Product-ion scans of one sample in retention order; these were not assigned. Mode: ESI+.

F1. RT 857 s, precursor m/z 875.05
Minor [≤ 15 %]: [839.5932, 746.6240, 812.4454, 801.5648, 813.5016, 787.4689, 800.5145, 747.5535, 799.5423]
Major [> 15 %]: [842.4790, 843.4710, 857.5330, 856.4651, 830.4944, 814.5316, 815.6163, 831.5661, 838.4945]

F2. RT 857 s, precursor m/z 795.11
Minor [≤ 15 %]: [721.4903, 759.5643, 667.4981, 633.4235, 733.4790, 758.5283, 666.5149, 734.4688, 719.6448, 732.4494, 707.6174]
Major [> 15 %]: [763.4208, 762.4135, 776.4838, 777.4799, 751.4755, 735.4809, 750.4505]

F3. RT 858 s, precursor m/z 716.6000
Minor [≤ 15 %]: [643.4307, 657.4684, 656.4327, 680.5065, 681.4150, 588.4542, 652.4033, 642.5253, 655.4360, 666.3879, 640.4420, 689.5576]
Major [> 15 %]: [684.4021, 698.4468, 685.4053, 699.4393, 673.4982, 672.4324]

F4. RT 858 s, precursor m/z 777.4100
Minor [≤ 15 %]: [715.4498, 741.5427, 732.7538, 740.7659, 746.5369, 649.5894, 727.2106, 747.5392, 713.4164, 701.4898, 716.5521]
Major [> 15 %]: [745.4532, 759.5130, 733.5340, 758.7119, 744.5002, 717.3915, 703.4245]

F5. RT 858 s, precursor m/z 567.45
Minor [≤ 15 %]: [536.3752, 531.3337, 439.3104, 539.3712, 491.2052, 435.2726, 521.3126, 537.3641, 479.5005, 463.3368, 550.4785]
Major [> 15 %]: [535.3195, 549.4493, 507.3300, 523.2912, 548.6889, 493.3898, 505.2892]

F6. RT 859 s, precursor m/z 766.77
Minor [≤ 15 %]: [704.4897, 731.5982, 705.5037, 639.5744, 690.6204, 638.4858, 691.4663]
Major [> 15 %]: [734.4529, 735.4379, 748.4900, 749.5002, 722.4408, 723.4549, 706.5264, 707.5096, 730.4722, 693.4478, 692.5207]

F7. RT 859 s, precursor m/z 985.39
Minor [≤ 15 %]: [857.5911, 856.6072, 922.2625, 923.5868, 948.6421, 896.6721, 920.5140, 954.6891]
Major [> 15 %]: [952.5513, 953.5922, 966.5743, 967.5618, 940.7238, 941.6495, 911.5153, 949.5818, 924.5094, 925.5946]

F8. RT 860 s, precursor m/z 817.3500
Minor [≤ 15 %]: [689.4877, 789.5062, 742.4408, 754.7010]
Major [> 15 %]: [785.4720, 799.5066, 784.6864, 798.6518, 773.5263, 757.4916, 772.5519, 755.6138, 756.8031, 743.5016, 786.5575, 741.5563, 787.5995, 781.5274]

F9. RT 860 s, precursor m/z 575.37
Minor [≤ 15 %]: [539.2973, 513.4698, 499.3409, 427.1882, 301.1303, 487.3500, 544.3456, 547.5124, 556.7413, 447.3304, 431.2242, 445.3192, 545.3795]
Major [> 15 %]: [543.2725, 557.4286, 531.3000, 515.3068, 501.3864]

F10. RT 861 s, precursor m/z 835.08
Minor [≤ 15 %]: [431.1729, 761.5332, 774.5563, 691.3740]
Major [> 15 %]: [803.4667, 802.4090, 816.5110, 817.5248, 687.2731, 791.7193, 557.3839, 790.5121, 561.3385, 799.6780, 773.5140, 798.5407, 707.4486, 775.4752]

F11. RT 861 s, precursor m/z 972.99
Minor [≤ 15 %]: [937.4786, 899.5913, 910.6086, 936.4979, 898.5717, 844.5773, 913.6142, 942.5786, 845.5762, 871.3624, 891.3160]
Major [> 15 %]: [940.5454, 954.5293, 941.5906, 955.5734, 928.4810, 929.4938, 912.6213]

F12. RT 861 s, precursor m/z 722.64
Minor [≤ 15 %]: [686.4453, 672.4536, 661.3925, 660.5029, 687.4510, 594.4352, 648.4395, 595.4960, 647.4763]
Major [> 15 %]: [690.3745, 691.4155, 704.4656, 705.4570, 678.3879, 679.5089, 663.3465, 649.4490, 662.4197]

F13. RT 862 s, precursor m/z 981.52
Minor [≤ 15 %]: [921.5165, 945.6625, 919.5708, 920.5918, 906.6643, 878.4629, 849.4247, 951.6399, 931.6897, 905.5806]
Major [> 15 %]: [949.6267, 948.7144, 963.5753, 962.5500, 937.6360, 853.4154, 936.5723, 944.6477]

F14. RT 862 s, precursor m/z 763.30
Minor [≤ 15 %]: [688.3828, 687.4014, 635.5312, 702.4913, 726.3777, 733.5240, 617.4216, 507.4413]
Major [> 15 %]: [731.4346, 730.4727, 745.4720, 744.6240, 703.4705, 719.4889, 689.5226, 718.5897, 701.5403, 727.4959]

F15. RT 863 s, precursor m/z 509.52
Minor [≤ 15 %]: [447.3803, 421.3097, 473.4423, 405.2968, 481.2715, 381.2861, 492.3282, 478.4933, 433.3013, 363.2582, 450.5022, 379.2881, 419.4130]
Major [> 15 %]: [477.3109, 491.3323, 449.3227, 465.2844, 435.2823]

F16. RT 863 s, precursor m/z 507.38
Minor [≤ 15 %]: [419.3713, 476.2528, 479.3058, 457.3238, 379.3818, 431.3421, 477.2220, 449.2600, 490.3204, 403.2549, 405.3560, 461.2524]
Major [> 15 %]: [475.2090, 489.2451, 447.2956, 463.2980, 433.3073, 445.3246]

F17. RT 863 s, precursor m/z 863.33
Minor [≤ 15 %]: [818.5545, 827.5007, 802.5530, 800.4683, 835.5959, 826.5915, 788.5524, 813.5925, 717.5076]
Major [> 15 %]: [831.4956, 844.6976, 830.5435, 845.5421, 819.5270, 789.6264, 801.5892, 803.5981, 833.6126]

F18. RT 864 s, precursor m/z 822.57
Minor [≤ 15 %]: [760.4830, 719.4072, 749.4624, 694.5015, 695.3919, 761.4226, 690.4463, 718.4094]
Major [> 15 %]: [804.4651, 790.4865, 791.4916, 778.4819, 779.5436, 805.4657, 786.4205, 762.5386, 763.4562, 748.5087]

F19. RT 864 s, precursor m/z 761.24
Minor [≤ 15 %]: [699.4329, 687.4688, 633.4171, 673.5518, 731.5109, 700.4805, 698.3696, 711.4340, 659.4766, 684.6700]
Major [> 15 %]: [729.4379, 743.5223, 728.4480, 742.4199, 717.4105, 716.4083, 725.5311, 701.4476]

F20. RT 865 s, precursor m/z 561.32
Minor [≤ 15 %]: [542.6768, 473.2608, 525.3517, 533.3687, 528.3243, 433.3968, 531.4240, 429.2263, 485.3621, 459.3444, 457.3536, 515.3699]
Major [> 15 %]: [529.3420, 543.4010, 517.3451, 501.3195, 499.3358, 487.3441]

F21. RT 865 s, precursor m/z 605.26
Minor [≤ 15 %]: [529.4757, 569.2665, 547.4877, 517.3096, 575.4720, 501.3898, 586.3728, 577.3827, 555.5740, 487.4041, 574.5031]
Major [> 15 %]: [573.4246, 587.3839, 561.3953, 545.4199, 572.6550, 531.3539, 543.3692]

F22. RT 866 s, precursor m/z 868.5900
Minor [≤ 15 %]: [818.4491, 779.7037, 835.9413, 734.5398, 804.4875, 806.5015, 708.4896, 839.4276, 840.5571]
Major [> 15 %]: [850.5307, 836.6055, 837.5984, 851.5454, 808.4571, 832.5001, 794.5515, 824.4328, 809.5724]

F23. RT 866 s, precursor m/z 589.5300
Minor [≤ 15 %]: [476.3859, 527.3404, 515.4033, 546.3506, 553.3928, 501.3090, 485.2725, 539.4570, 363.3616, 513.3938, 461.3845, 525.1212]
Major [> 15 %]: [557.3015, 571.4156, 545.2405, 558.3079, 529.4067, 572.4316]

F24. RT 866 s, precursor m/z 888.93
Minor [≤ 15 %]: [760.6422, 853.5638, 829.6457, 815.5261, 761.6522, 828.5348, 812.6675, 814.5169, 826.4487, 839.4324, 827.4630]
Major [> 15 %]: [856.5187, 857.4975, 870.5433, 871.5289, 845.5475, 844.5382, 852.4677]

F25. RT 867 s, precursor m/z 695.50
Minor [≤ 15 %]: [659.3651, 664.3718, 621.4297, 678.4231, 662.6210, 633.5109, 676.6843, 567.4704, 619.3377, 607.4793, 645.4958, 636.3693, 591.3426, 665.5513]
Major [> 15 %]: [663.4001, 677.4025, 651.4152, 635.4308]

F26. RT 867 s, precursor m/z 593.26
Minor [≤ 15 %]: [517.3494, 465.3228, 489.3370, 433.3832, 403.2423, 547.4328, 475.3185, 557.4550, 503.4504, 543.2798]
Major [> 15 %]: [561.3019, 575.2886, 549.4478, 533.3600, 560.2905, 519.3262, 574.4168, 531.4678]

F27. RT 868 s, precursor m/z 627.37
Minor [≤ 15 %]: [553.3710, 610.5497, 577.2988, 539.3610, 591.4301, 565.3981, 511.3218, 582.7068, 499.3435, 590.6804, 551.3687, 481.3282, 495.4277]
Major [> 15 %]: [595.3799, 609.3398, 583.4540, 567.3790, 596.3503]

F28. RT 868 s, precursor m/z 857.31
Minor [≤ 15 %]: [826.5480, 781.6513, 821.5258, 769.5957, 739.4681, 782.6068, 820.8257]
Major [> 15 %]: [839.5319, 825.5556, 824.5868, 838.5367, 813.6448, 729.3641, 797.5441, 796.5928, 795.6251, 812.5807, 783.5179]

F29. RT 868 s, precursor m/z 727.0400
Minor [≤ 15 %]: [667.4339, 682.4451, 665.4848, 598.4918, 651.4219, 677.4274, 666.4364, 710.4709, 676.3929]
Major [> 15 %]: [695.4459, 694.4584, 709.4594, 708.4124, 683.4721, 599.5371, 691.5407, 690.4831, 653.4621]

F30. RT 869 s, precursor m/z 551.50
Minor [≤ 15 %]: [489.2246, 463.3250, 423.3367, 447.4413, 515.3022, 520.3549, 521.5058, 475.3821, 534.4258, 461.4125, 449.3870, 505.3428, 405.3486]
Major [> 15 %]: [519.3161, 533.3631, 491.3731, 507.3331, 477.2640]

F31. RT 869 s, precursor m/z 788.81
Minor [≤ 15 %]: [714.4555, 727.4674, 661.4832, 726.5547, 660.5192, 713.4610, 699.4936, 701.5181]
Major [> 15 %]: [756.4188, 770.5151, 757.4313, 771.4777, 744.4305, 745.4584, 729.4112, 728.5401, 752.5495, 715.3977]

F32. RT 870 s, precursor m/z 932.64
Minor [≤ 15 %]: [804.5952, 915.3731, 870.5891, 896.5818, 889.5676, 882.5053, 868.5308, 902.6412, 913.8808, 904.5288, 871.6140, 883.6081]
Major [> 15 %]: [900.4903, 914.5590, 888.4882, 858.5025, 872.6663, 901.7427]

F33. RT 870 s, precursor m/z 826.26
Minor [≤ 15 %]: [789.4973, 750.9899, 790.5622, 749.6911, 764.6840, 737.4699, 766.6405, 723.1230]
Major [> 15 %]: [793.4750, 794.4819, 807.4796, 808.4598, 781.5413, 765.7672, 782.5424, 763.4135, 751.6944, 795.5781]

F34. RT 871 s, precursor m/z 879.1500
Minor [≤ 15 %]: [751.6133, 843.4986, 817.6242, 818.5681, 750.5599, 791.5530, 816.5464, 803.5219]
Major [> 15 %]: [846.5396, 847.4898, 860.5297, 861.4958, 835.5312, 834.5259, 805.7106, 819.5761, 842.3979, 804.5892]

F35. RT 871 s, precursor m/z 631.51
Minor [≤ 15 %]: [571.3641, 557.3655, 503.4044, 595.3796, 555.4355, 588.4506, 572.4368, 581.3714, 543.4716, 601.4080, 567.3732, 603.5201]
Major [> 15 %]: [599.3403, 613.3472, 587.4150, 614.3995, 600.3568, 569.3076]

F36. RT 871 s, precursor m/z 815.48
Minor [≤ 15 %]: [782.6306, 753.5044, 739.6683, 687.3840, 785.6212, 683.5192, 784.5943, 787.4476, 798.4585, 669.4962, 727.5621, 765.6916]
Major [> 15 %]: [783.5052, 797.4048, 771.4980, 741.3788, 755.5235, 779.4160]

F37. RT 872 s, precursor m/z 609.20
Minor [≤ 15 %]: [548.3412, 559.3917, 564.4819, 505.3351, 581.3541, 481.4385, 554.5983]
Major [> 15 %]: [577.3914, 591.4076, 576.5865, 590.4337, 549.4076, 535.5101, 565.4869, 521.4743, 534.6183, 547.3815, 533.3193]

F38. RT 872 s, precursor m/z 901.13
Minor [≤ 15 %]: [841.5114, 772.5528, 839.5991, 773.5869, 826.5084, 827.5297, 850.5510, 824.6444]
Major [> 15 %]: [868.5212, 869.5270, 882.4960, 883.6060, 856.5565, 857.5339, 865.6191, 840.5292, 864.5845, 871.6256]

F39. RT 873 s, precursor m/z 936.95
Minor [≤ 15 %]: [876.5394, 808.5633, 862.6964, 901.6606, 893.6008, 874.5706, 809.5242, 863.6210, 861.6148, 872.5753, 832.7767, 906.5098]
Major [> 15 %]: [904.4354, 918.5262, 905.4991, 919.5684, 892.5737, 900.6319]

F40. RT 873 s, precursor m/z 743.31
Minor [≤ 15 %]: [698.5169, 707.4646, 706.6583, 682.4814, 668.6512, 693.4024, 667.5031, 611.4368, 680.6218]
Major [> 15 %]: [711.4362, 710.5411, 725.5389, 724.6003, 699.4810, 683.5126, 615.4666, 669.5413, 681.4677]

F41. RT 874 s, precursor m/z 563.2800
Minor [≤ 15 %]: [475.3595, 527.3161, 518.6552, 535.3835, 435.2518, 487.3996, 533.4468, 517.3833, 459.2818, 445.1727]
Major [> 15 %]: [531.3131, 545.3351, 519.3528, 503.2053, 530.5960, 489.4529, 544.5200, 501.2986]

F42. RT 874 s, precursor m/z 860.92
Minor [≤ 15 %]: [798.5490, 799.5537, 815.9156, 801.4434, 830.7751, 787.4496, 832.5091, 733.5875, 785.6029]
Major [> 15 %]: [828.4378, 842.5322, 829.5421, 843.4753, 816.5994, 817.5692, 800.6334, 824.5993, 786.5595]

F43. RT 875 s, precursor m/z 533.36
Minor [≤ 15 %]: [471.3345, 457.3624, 445.4025, 497.3900, 487.2847, 514.6006, 431.2014, 488.7864, 429.2317, 502.2316, 503.4226, 505.3365, 533.3608]
Major [> 15 %]: [501.2390, 515.3129, 489.4411, 473.3747, 459.3788]

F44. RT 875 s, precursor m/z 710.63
Minor [≤ 15 %]: [637.4095, 675.4896, 649.4279, 648.4841, 582.5223, 660.4432, 636.4230, 623.3881, 680.5098]
Major [> 15 %]: [678.3856, 692.4251, 679.4445, 693.4819, 651.4294, 666.4984, 667.5634, 674.5635, 650.3909]

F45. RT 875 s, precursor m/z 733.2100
Minor [≤ 15 %]: [658.3929, 696.3795, 702.6528, 657.4175, 670.4180, 605.5358, 604.5666, 687.5511]
Major [> 15 %]: [700.4382, 701.4282, 714.4323, 715.4866, 689.4417, 688.4892, 673.4374, 672.3978, 671.4673, 659.4946]

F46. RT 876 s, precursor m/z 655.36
Minor [≤ 15 %]: [619.4122, 610.4999, 593.3978, 581.4391, 527.4648, 591.3414, 567.4800, 605.3978, 638.4531, 618.5601, 579.5829, 624.4334]
Major [> 15 %]: [623.3954, 637.4355, 622.3928, 636.5450, 611.4231, 595.3974]

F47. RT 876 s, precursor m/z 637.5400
Minor [≤ 15 %]: [563.3304, 509.3687, 575.4272, 601.3709, 620.4080, 549.3660, 587.3419, 573.3317, 561.4291, 533.2497, 578.4091, 491.2705, 535.3372]
Major [> 15 %]: [605.3436, 619.3764, 593.4317, 577.3382, 606.4128]

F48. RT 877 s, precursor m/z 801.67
Minor [≤ 15 %]: [765.4180, 770.5849, 741.4354, 673.5480, 771.5775, 739.4519, 725.3314, 751.5533, 784.5142, 773.4774, 713.4044, 601.3546, 657.4622]
Major [> 15 %]: [769.4461, 783.4518, 757.4355, 727.3997, 655.5662]

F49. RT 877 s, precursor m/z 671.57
Minor [≤ 15 %]: [597.4799, 583.4666, 595.3073, 628.4048, 638.7720, 621.3399, 641.5141, 610.4749, 612.4500]
Major [> 15 %]: [639.4091, 653.3773, 627.4248, 611.4249, 640.3953, 654.3887, 543.4808, 635.3072, 609.2936]

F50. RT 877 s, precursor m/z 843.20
Minor [≤ 15 %]: [781.4773, 806.6303, 807.5723, 715.1010, 754.5555, 740.6496, 797.3993, 793.6455]
Major [> 15 %]: [810.5433, 811.5474, 824.5037, 825.4880, 798.5281, 799.5304, 782.5461, 769.6055, 783.5065, 768.6194]

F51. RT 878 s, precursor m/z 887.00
Minor [≤ 15 %]: [811.5545, 826.4605, 759.4531, 758.4967, 853.9125, 812.5450, 824.5624]
Major [> 15 %]: [854.5756, 855.5045, 868.5850, 869.5206, 842.7021, 850.5457, 843.6166, 827.5240, 851.5450, 825.5756, 813.6765]

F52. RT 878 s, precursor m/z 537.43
Minor [≤ 15 %]: [501.2751, 449.2834, 461.2761, 518.6634, 507.4271, 433.3580, 506.4260, 409.3704, 447.2958, 419.2368, 435.2488, 520.2780]
Major [> 15 %]: [505.2899, 519.3527, 477.2529, 493.4207, 463.2894, 475.2183]

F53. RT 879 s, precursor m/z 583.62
Minor [≤ 15 %]: [521.3417, 552.3274, 547.4729, 495.3066, 470.5352, 507.3596, 451.3796, 537.2780, 510.3677, 553.3752, 493.4778, 479.3331]
Major [> 15 %]: [551.3315, 565.3473, 523.3226, 539.2070, 566.3328, 509.3797]

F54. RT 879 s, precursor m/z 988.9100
Minor [≤ 15 %]: [861.6603, 945.7109, 914.3428, 927.7042, 928.7161, 915.5591, 901.0275, 958.5840, 929.5850, 953.7279]
Major [> 15 %]: [956.5154, 970.5397, 957.5686, 971.5815, 944.7587, 952.6533, 926.5936, 860.6669]

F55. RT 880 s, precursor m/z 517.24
Minor [≤ 15 %]: [471.4660, 429.3489, 456.1978, 389.3220, 413.2733, 459.3067, 371.2285]
Major [> 15 %]: [485.2957, 499.3177, 473.4356, 484.3067, 457.3582, 498.2986, 472.4577, 443.3486, 455.4156, 441.4283, 481.3002]

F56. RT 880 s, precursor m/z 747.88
Minor [≤ 15 %]: [687.4814, 704.4874, 685.4260, 619.4332, 688.4609, 673.4457, 671.4965, 697.3487, 659.4783, 686.5275, 674.5581, 717.4743]
Major [> 15 %]: [715.4254, 729.3814, 716.4661, 730.4342, 703.5295, 711.5156]

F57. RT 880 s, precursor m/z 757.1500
Minor [≤ 15 %]: [720.4547, 695.5252, 721.4842, 694.4370, 692.3528, 682.4062, 727.5767, 706.4496]
Major [> 15 %]: [725.4204, 724.4601, 739.4669, 738.4881, 713.4413, 697.4538, 712.4919, 629.5074, 683.4752, 696.4859]

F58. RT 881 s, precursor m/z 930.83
Minor [≤ 15 %]: [856.6926, 871.7139, 887.5579, 868.3959, 885.6527, 826.6906, 769.5414, 857.6500, 803.4097, 895.6130]
Major [> 15 %]: [898.5197, 912.6090, 899.5756, 886.6522, 913.6158, 802.5343, 894.5346, 870.5801]

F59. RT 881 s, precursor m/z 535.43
Minor [≤ 15 %]: [504.3109, 499.3989, 407.2953, 447.3690, 431.4175, 507.3162, 459.3185, 518.4401, 476.4160, 417.2960, 485.3517, 477.4545]
Major [> 15 %]: [503.2678, 517.3002, 491.3535, 475.2800, 473.4354, 461.3261]

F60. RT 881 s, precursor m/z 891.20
Minor [≤ 15 %]: [829.5711, 830.4673, 816.4811, 831.5655, 762.6856, 861.4307, 817.4572, 840.5897, 803.4999]
Major [> 15 %]: [859.5032, 858.5722, 872.6163, 873.5669, 847.5101, 846.5170, 763.5235, 855.6091, 854.6271]

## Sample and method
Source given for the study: uncultured eukaryote
Mass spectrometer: LTQ XL
Preparation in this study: Seawater dissolved organic matter extracted on PPL resin, eluted with methanol; LTQ XL mass spectrometry.
Study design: Solid-phase extracts of marine dissolved organic matter from seawater collected at a pier were analysed by mass spectrometry. The runs are test injections of the extracts plus a methanol blank, with no experimental comparison.
Method: LTQ XL
Material: marine dissolved organic matter from seawater
Extract: PPL resin solid-phase extraction, methanol eluate
Setting: pier seawater
Dataset: SIO Pierwater Marine DOM extract by PPL Resin
